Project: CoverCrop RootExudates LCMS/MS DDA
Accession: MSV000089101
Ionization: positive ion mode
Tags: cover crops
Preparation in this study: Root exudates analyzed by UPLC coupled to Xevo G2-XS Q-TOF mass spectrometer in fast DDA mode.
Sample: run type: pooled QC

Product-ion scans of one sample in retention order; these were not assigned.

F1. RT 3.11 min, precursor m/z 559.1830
[117.0723=0.067, 120.0784=0.270, 120.0869=0.256, 146.0615=0.149, 147.0861=0.027, 158.0462=0.205, 164.0687=0.065, 177.0994=0.039, 199.1887=0.034, 203.0809=0.035, 203.0905=0.063, 208.1436=0.027, 221.0916=1.000, 222.0880=0.039, 222.0979=0.106, 247.1582=0.052, 259.1055=0.076, 260.1106=0.042, 277.1240=0.031, 285.0539=0.033, 292.0790=0.032, 303.0936=0.106, 347.1811=0.043, 380.1172=0.031, 398.2588=0.035, 449.1642=0.039, 466.6524=0.032, 559.1836=0.029]

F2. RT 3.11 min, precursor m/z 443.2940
[81.0751=0.432, 101.0615=0.255, 117.1359=0.229, 120.0837=0.219, 125.1041=0.234, 127.0370=0.259, 136.0756=0.417, 174.1480=0.380, 178.0805=0.313, 185.0887=0.224, 200.1275=0.380, 201.1333=0.224, 209.1730=0.287, 212.2088=0.318, 213.1905=0.349, 227.1831=1.000, 228.1087=0.229, 231.2312=0.261, 271.1341=0.307, 299.0855=0.375, 336.1695=0.360, 344.1902=0.411, 404.6575=0.255, 407.1674=0.245, 425.3100=0.297, 426.3065=0.281, 427.1643=0.219, 427.1816=0.224]

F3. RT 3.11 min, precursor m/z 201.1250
[55.0523=0.051, 67.0586=0.078, 72.0486=0.052, 73.0869=0.042, 81.0699=0.058, 83.0864=0.103, 103.0665=0.054, 116.0620=0.036, 120.0613=0.037, 122.0691=0.073, 124.8991=0.079, 131.0552=0.105, 131.0620=0.208, 131.0692=0.185, 145.0802=0.106, 155.0524=0.036, 156.0672=0.051, 158.0992=0.057, 159.0912=0.058, 161.0078=0.037, 171.0586=0.173, 172.1195=0.082, 174.0675=0.055, 175.0365=1.000, 185.0547=0.052, 186.0889=0.067, 186.1351=0.037, 187.1049=0.051]

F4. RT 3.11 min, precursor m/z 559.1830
[74.0609=0.093, 120.0826=0.927, 129.1022=0.101, 132.0534=0.101, 158.0422=0.288, 158.0513=0.231, 177.0890=0.101, 177.1023=0.092, 199.1462=0.099, 221.0862=0.881, 221.0967=1.000, 222.0928=0.157, 243.1370=0.141, 259.1089=0.104, 277.1200=0.091, 303.1002=0.142, 377.1667=0.172, 379.2466=0.149, 396.9838=0.085, 397.2022=0.106, 398.1657=0.143, 410.2411=0.085, 421.7609=0.141, 445.2039=0.089, 473.1907=0.095, 497.1710=0.085, 523.1281=0.085, 542.3058=0.099]

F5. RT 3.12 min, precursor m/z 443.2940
[96.0852=0.473, 112.1124=0.462, 114.0888=0.412, 114.0966=0.819, 121.0310=0.467, 128.0738=0.560, 129.1035=0.703, 130.0556=0.440, 154.1270=0.670, 178.0943=0.418, 185.1668=0.429, 186.1241=0.802, 188.0612=0.418, 200.1260=0.692, 209.1689=0.516, 223.1525=0.571, 226.1236=0.451, 227.1762=1.000, 230.2214=0.418, 263.0475=0.505, 270.1432=0.571, 361.1567=0.418, 365.2267=0.571, 371.2705=0.516, 405.2596=0.648, 411.1746=0.505, 425.3140=0.527, 426.2002=0.462]

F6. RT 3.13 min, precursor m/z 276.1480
[81.0713=0.114, 96.0788=0.124, 98.0944=0.177, 98.1022=0.324, 101.0585=1.000, 101.0665=0.302, 102.0626=0.114, 109.1120=0.220, 112.1105=0.156, 114.0959=0.385, 119.0845=0.111, 121.0788=0.151, 121.0890=0.263, 122.1008=0.263, 136.0719=0.111, 136.1191=0.239, 156.1401=0.941, 160.0765=0.122, 161.1176=0.119, 186.1288=0.144, 195.1029=0.152, 231.0517=0.133, 231.1108=0.122, 231.1535=0.233, 235.1193=0.111, 244.0998=0.111, 252.9778=0.122, 276.1460=0.171]

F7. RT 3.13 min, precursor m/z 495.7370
[76.0547=0.456, 93.0456=0.735, 141.0601=0.618, 144.0485=0.647, 148.0150=0.441, 156.0274=0.397, 157.1359=1.000, 165.0582=0.574, 225.0836=0.574, 230.0871=0.412, 252.0885=0.662, 253.0902=0.471, 257.1569=0.412, 264.1078=0.618, 297.1089=0.574, 301.1877=0.441, 308.0649=0.471, 312.1764=0.486, 315.1920=0.441, 318.6933=0.412, 333.0613=0.692, 355.0481=0.559, 364.1848=0.677, 376.1206=0.412, 399.2584=0.456, 429.6793=0.662, 451.2115=0.427, 478.2300=0.809]

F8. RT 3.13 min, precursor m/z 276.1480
[70.0659=0.086, 83.0862=0.071, 91.0573=0.119, 93.0732=0.063, 98.0980=0.361, 101.0616=0.833, 102.0614=0.072, 114.1337=0.061, 121.0920=0.123, 123.0778=0.078, 134.1049=0.098, 137.0317=0.058, 138.1294=0.127, 141.0713=0.069, 156.1384=1.000, 157.1395=0.066, 172.1116=0.069, 174.1491=0.152, 174.1564=0.061, 176.0675=0.113, 191.1140=0.063, 194.0838=0.174, 216.1415=0.131, 216.1610=0.075, 216.1683=0.107, 254.7741=0.070, 259.1051=0.061, 259.1456=0.176]

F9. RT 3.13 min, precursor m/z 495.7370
[56.0554=0.330, 105.0723=0.350, 120.0838=0.370, 124.0469=0.390, 127.0506=0.390, 129.1003=0.440, 142.0815=0.420, 192.1094=0.630, 192.1629=0.580, 211.1122=0.680, 214.1512=1.000, 235.1186=0.570, 239.1172=0.330, 243.0889=0.310, 253.0904=0.430, 287.1235=0.380, 299.0582=0.330, 299.2116=0.420, 313.1899=0.380, 332.1009=0.320, 338.2256=0.360, 349.1003=0.620, 380.2065=0.450, 395.2631=0.430, 411.1149=0.340, 436.1461=0.410, 443.1471=0.370, 477.2577=0.450]

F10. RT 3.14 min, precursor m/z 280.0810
[72.0441=0.122, 74.0618=0.136, 91.0537=0.713, 100.0346=0.133, 100.0442=0.590, 134.0925=0.179, 152.0694=0.145, 152.1080=0.196, 156.1355=0.201, 161.0879=0.179, 176.1296=0.128, 178.1000=0.125, 179.0944=0.524, 180.1005=0.173, 190.0573=0.184, 190.1581=0.176, 195.0928=0.147, 201.0404=0.365, 201.0511=0.169, 202.0489=1.000, 202.0622=0.244, 209.1014=0.182, 216.1370=0.156, 222.1571=0.235, 234.1551=0.156, 244.1186=0.201, 262.1307=0.261, 263.1773=0.142]

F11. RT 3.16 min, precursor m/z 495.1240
[110.0692=0.376, 130.0491=0.367, 156.0753=0.449, 159.0813=0.449, 165.0515=0.514, 177.0633=0.367, 177.1007=0.514, 177.1093=0.340, 199.0837=0.954, 208.1559=0.413, 212.1083=0.330, 224.1143=0.385, 247.1388=0.486, 249.1289=0.734, 255.1466=0.367, 256.1678=0.587, 280.1019=0.339, 281.0962=0.358, 329.1120=0.468, 331.0774=0.385, 331.1013=1.000, 340.0540=0.330, 341.1102=0.349, 344.1584=0.413, 349.0873=0.507, 349.1045=0.631, 452.1935=0.385, 478.1353=0.358]

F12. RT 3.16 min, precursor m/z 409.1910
[95.0836=0.154, 102.0495=0.154, 104.0735=0.173, 118.0495=0.250, 148.1192=0.184, 151.1090=0.173, 201.1565=0.250, 213.0601=0.161, 216.1904=0.388, 217.1346=0.254, 221.1436=0.158, 237.1208=0.154, 265.1588=0.192, 266.1768=0.150, 266.1909=0.211, 281.1458=0.473, 282.1738=0.338, 286.1713=0.192, 300.1716=0.161, 346.1282=0.154, 348.2262=0.181, 350.2145=0.188, 351.1948=0.742, 363.2686=0.231, 373.1294=0.181, 392.2084=0.158, 392.2572=0.200, 409.1961=1.000]

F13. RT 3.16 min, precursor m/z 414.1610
[86.0965=0.315, 98.0952=0.103, 104.1076=1.000, 114.0911=0.376, 116.1144=0.114, 129.1076=0.094, 144.1119=0.109, 148.0803=0.088, 157.1152=0.105, 165.0983=0.229, 166.0917=0.123, 183.0305=0.092, 184.0708=0.547, 184.0799=0.560, 184.1080=0.144, 187.0670=0.112, 193.0473=0.098, 206.1180=0.123, 208.1657=0.088, 219.0888=0.096, 228.1327=0.125, 240.0999=0.129, 241.1559=0.126, 258.1949=0.107, 267.1135=0.118, 305.1618=0.088, 396.2161=0.101, 397.1689=0.096]

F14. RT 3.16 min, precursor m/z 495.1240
[120.0815=1.000, 143.0757=0.328, 176.0922=0.422, 192.1624=0.250, 201.1312=0.258, 208.1118=0.281, 222.1393=0.367, 223.1467=0.258, 226.0313=0.422, 229.1525=0.258, 253.1488=0.250, 265.0972=0.297, 267.1961=0.274, 269.1709=0.609, 274.1114=0.312, 281.1172=0.289, 290.1228=0.625, 331.0921=0.578, 332.1140=0.375, 347.1082=0.352, 350.1838=0.392, 365.2117=0.344, 406.2525=0.266, 416.1536=0.250, 428.2721=0.289, 450.1536=0.258, 453.0669=0.344, 459.2196=0.289]

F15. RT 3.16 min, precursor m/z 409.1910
[74.0611=0.107, 112.0770=0.104, 112.0865=0.086, 118.0548=0.115, 139.0543=0.086, 148.0790=0.148, 157.1362=0.102, 165.0570=0.094, 174.1644=0.287, 180.1107=0.161, 210.0757=0.180, 221.1383=0.091, 237.1373=0.086, 241.1276=0.146, 249.1170=0.167, 256.9771=0.086, 265.1588=0.224, 266.1710=0.111, 266.1852=0.175, 279.0631=0.200, 294.1855=0.154, 300.1469=0.091, 301.1057=0.263, 308.1141=0.125, 316.1386=0.120, 334.1448=0.089, 351.1899=1.000, 392.1073=0.125]

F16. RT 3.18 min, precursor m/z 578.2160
[110.0693=0.159, 110.0756=0.339, 116.0751=0.045, 156.0768=1.000, 171.0899=0.114, 174.1533=0.142, 177.0983=0.047, 186.0606=0.051, 186.1288=0.104, 193.1094=0.042, 204.1175=0.043, 211.0318=0.042, 213.0999=0.060, 309.1619=0.083, 341.1120=0.061, 353.2192=0.047, 358.0984=0.043, 358.1565=0.069, 376.1621=0.302, 416.0604=0.042, 438.2197=0.061, 440.1685=0.061, 446.0982=0.061, 534.0266=0.060, 537.0883=0.054, 560.2374=0.058, 567.3145=0.105, 573.0903=0.042]

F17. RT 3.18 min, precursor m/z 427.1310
[72.0175=0.040, 99.0437=0.058, 110.0713=0.055, 113.0720=0.041, 125.0997=0.044, 137.0977=0.044, 150.0757=1.000, 150.0857=0.555, 151.0779=0.072, 157.1387=0.046, 198.1220=0.052, 204.0850=0.051, 224.0857=0.041, 238.0445=0.049, 250.1846=0.049, 251.1335=0.059, 252.1142=0.052, 270.1234=0.078, 279.0926=0.043, 280.1174=0.041, 295.0952=0.072, 295.1158=0.076, 310.1658=0.051, 323.2895=0.042, 331.0479=0.042, 367.1863=0.110, 409.1693=0.055, 410.1652=0.077]

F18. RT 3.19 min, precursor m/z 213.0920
[70.0314=0.062, 79.0538=0.149, 81.0704=0.087, 83.0194=0.043, 84.9610=0.061, 91.0547=0.055, 91.0602=0.084, 93.0693=0.089, 93.0768=0.057, 95.0851=0.183, 97.0382=0.164, 98.0446=0.064, 102.0546=0.050, 116.0561=0.057, 119.0762=0.070, 121.0214=0.045, 121.0360=0.042, 140.0485=0.079, 140.0571=0.076, 143.0658=0.172, 154.0855=0.047, 158.0926=0.043, 167.0603=1.000, 168.0681=0.105, 170.0603=0.108, 195.1084=0.068, 196.1360=0.043, 197.0482=0.054]

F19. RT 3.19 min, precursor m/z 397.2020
[112.0418=0.180, 112.0837=0.187, 114.0945=0.668, 123.0804=0.166, 124.1132=0.703, 165.0821=0.244, 165.0924=0.212, 168.1145=0.177, 194.1601=0.216, 201.0921=0.180, 215.1285=0.306, 217.0690=0.233, 222.1519=1.000, 235.1848=0.226, 237.1942=0.392, 240.1539=0.405, 240.1645=0.679, 252.1131=0.265, 252.1610=0.254, 263.1453=0.208, 281.1829=0.361, 281.1920=0.644, 285.2012=0.201, 353.2311=0.225, 353.2456=0.612, 379.2191=0.511, 380.2439=0.192, 382.0914=0.194]

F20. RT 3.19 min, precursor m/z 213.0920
[67.0549=0.029, 70.0786=0.058, 79.0494=0.030, 80.0525=0.032, 85.0320=0.037, 93.0598=0.058, 93.0787=0.041, 105.0666=0.028, 105.0720=0.048, 109.0593=0.046, 118.9438=0.032, 123.0959=0.051, 127.0562=0.048, 128.0620=0.032, 130.9866=0.035, 131.9367=0.044, 133.0912=0.034, 140.0539=0.160, 140.0603=0.037, 142.0807=0.028, 142.9850=0.035, 143.0588=0.065, 167.0587=1.000, 168.0648=0.029, 195.0999=0.040, 195.1216=0.029, 199.1117=0.072, 201.0698=0.029]

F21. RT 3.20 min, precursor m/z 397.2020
[112.1247=0.271, 114.0943=0.699, 123.0829=0.327, 129.1024=0.264, 165.0916=0.500, 194.1628=0.327, 201.0925=0.261, 202.1243=0.228, 209.1661=0.225, 213.1129=0.324, 215.1322=0.241, 215.1472=0.391, 222.1445=0.441, 232.0839=0.205, 237.2015=0.359, 240.1635=1.000, 240.1755=0.207, 281.1841=0.758, 282.1870=0.446, 320.2106=0.413, 353.2331=0.328, 353.2601=0.548, 354.2570=0.205, 379.1891=0.324, 379.2261=0.287, 380.2235=0.205, 380.2523=0.245, 397.2011=0.320]

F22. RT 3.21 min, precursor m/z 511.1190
[114.0555=0.035, 127.0750=0.022, 129.0976=0.045, 136.0778=0.024, 170.0556=0.025, 182.0602=0.031, 183.0518=0.024, 199.0450=0.030, 214.1277=0.022, 217.0390=0.024, 217.0520=0.024, 221.1101=0.022, 245.1158=0.028, 259.0819=0.026, 295.1349=0.021, 317.0853=1.000, 318.0909=0.041, 335.1451=0.023, 379.0946=0.064, 380.0920=0.039, 404.6515=0.030, 405.0124=0.025, 408.1006=0.021, 432.2414=0.023, 436.6665=0.027, 467.1440=0.028, 468.2129=0.028, 480.9667=0.027]

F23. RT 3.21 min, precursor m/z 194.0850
[78.0480=0.038, 79.0535=0.050, 89.0369=0.121, 89.0413=0.278, 91.0549=0.070, 94.0357=0.061, 95.0354=0.041, 107.0454=0.094, 109.1033=0.048, 112.0361=0.736, 112.0436=1.000, 113.0423=0.038, 113.0481=0.044, 117.0315=0.460, 117.0390=0.207, 133.0320=0.046, 134.0372=0.130, 134.0650=0.049, 134.1039=0.074, 135.0459=0.151, 135.0601=0.058, 145.0326=0.102, 146.0352=0.060, 149.0520=0.081, 149.0749=0.041, 152.1070=0.053, 168.0508=0.050, 177.1462=0.047]

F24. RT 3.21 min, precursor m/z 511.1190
[166.0891=0.023, 189.1009=0.025, 204.0709=0.024, 215.1238=0.022, 217.0471=0.089, 229.1279=0.020, 237.1374=0.029, 273.1347=0.031, 285.1346=0.041, 299.0772=0.021, 306.1207=0.020, 317.0841=1.000, 318.0878=0.052, 357.2161=0.025, 379.1001=0.079, 430.1325=0.047, 493.2490=0.023, 494.2213=0.033]

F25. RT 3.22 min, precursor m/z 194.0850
[55.0538=0.060, 70.9453=0.090, 77.0396=0.086, 80.0571=0.057, 80.0614=0.061, 89.0328=0.153, 89.0418=0.293, 91.0587=0.057, 93.0687=0.073, 94.0290=0.061, 107.0454=0.061, 107.0757=0.094, 107.0830=0.073, 109.0997=0.073, 112.0396=1.000, 115.0542=0.079, 117.0335=0.552, 117.0413=0.114, 121.0780=0.073, 134.0319=0.080, 134.0382=0.143, 135.0448=0.165, 135.0906=0.067, 136.0769=0.066, 145.0265=0.072, 149.0632=0.272, 153.0207=0.063, 177.0295=0.061]

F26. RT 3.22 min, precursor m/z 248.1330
[81.0744=0.023, 94.0618=0.022, 107.0694=0.076, 107.0753=0.021, 108.0785=0.026, 120.0846=0.044, 134.0974=0.884, 135.1051=1.000, 136.1078=0.058, 145.0915=0.071, 146.0976=0.277, 147.0552=0.022, 148.0724=0.027, 148.0855=0.046, 160.1121=0.021, 161.0749=0.033, 163.0964=0.435, 163.1043=0.302, 164.1044=0.076, 166.0769=0.031, 166.0852=0.136, 166.0931=0.109, 167.0922=0.039, 172.1236=0.026, 203.0822=0.026, 203.1587=0.025, 205.1458=0.024, 230.1167=0.030]

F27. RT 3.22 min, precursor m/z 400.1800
[86.0992=0.130, 104.1068=0.450, 112.0824=0.048, 114.0640=0.065, 114.0890=0.036, 120.0826=0.030, 125.0013=0.031, 128.1122=0.033, 144.0719=0.034, 159.0894=0.032, 160.0809=0.087, 181.0952=0.035, 184.0743=1.000, 185.0775=0.049, 203.1201=0.042, 213.1199=0.043, 217.1443=0.122, 220.1431=0.032, 224.1392=0.037, 225.1150=0.038, 236.9433=0.057, 271.1257=0.040, 271.7839=0.032, 282.1516=0.067, 300.1531=0.078, 343.0760=0.039, 343.1957=0.055, 382.1902=0.071]

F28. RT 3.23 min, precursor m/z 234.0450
[70.0299=0.078, 88.0407=0.188, 91.0538=1.000, 91.0596=0.301, 92.0628=0.072, 108.0773=0.103, 116.0361=0.084, 133.0891=0.105, 134.1026=0.150, 135.0570=0.076, 136.0820=0.080, 147.1233=0.089, 152.0379=0.247, 152.0717=0.232, 153.0670=0.080, 156.0874=0.082, 158.1024=0.089, 159.1019=0.110, 160.0831=0.084, 162.0882=0.089, 174.1299=0.205, 186.1765=0.074, 188.1315=0.139, 188.1452=0.080, 189.0585=0.091, 192.1441=0.078, 205.0744=0.093, 216.0650=0.095]

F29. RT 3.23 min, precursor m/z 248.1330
[91.0490=0.028, 91.0581=0.028, 105.0725=0.024, 107.0550=0.034, 107.0719=0.123, 107.0792=0.047, 108.0753=0.029, 120.0804=0.035, 122.0581=0.030, 134.0967=0.841, 134.1035=0.285, 135.1043=1.000, 136.1056=0.089, 145.0922=0.114, 146.0972=0.244, 147.0734=0.027, 148.0808=0.040, 160.1165=0.028, 163.0994=0.894, 164.0748=0.037, 164.1033=0.081, 164.1102=0.024, 166.0854=0.301, 166.0945=0.076, 190.1271=0.053, 202.1595=0.035, 202.1677=0.041, 231.0449=0.024]

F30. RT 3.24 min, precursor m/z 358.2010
[96.0512=0.094, 96.0811=0.148, 97.0653=0.105, 97.1024=0.097, 100.0766=0.778, 100.1135=0.214, 107.0881=0.158, 109.1023=0.121, 111.0463=0.106, 112.0756=0.089, 114.0919=1.000, 115.0933=0.093, 116.1058=0.101, 125.0967=0.287, 128.0675=0.107, 131.1189=0.098, 140.0715=0.112, 143.1074=0.495, 184.0739=0.192, 209.1688=0.158, 214.1411=0.434, 214.1558=0.254, 215.1484=0.132, 216.0991=0.138, 227.1754=0.223, 245.1843=0.130, 341.2473=0.138, 358.1978=0.444]
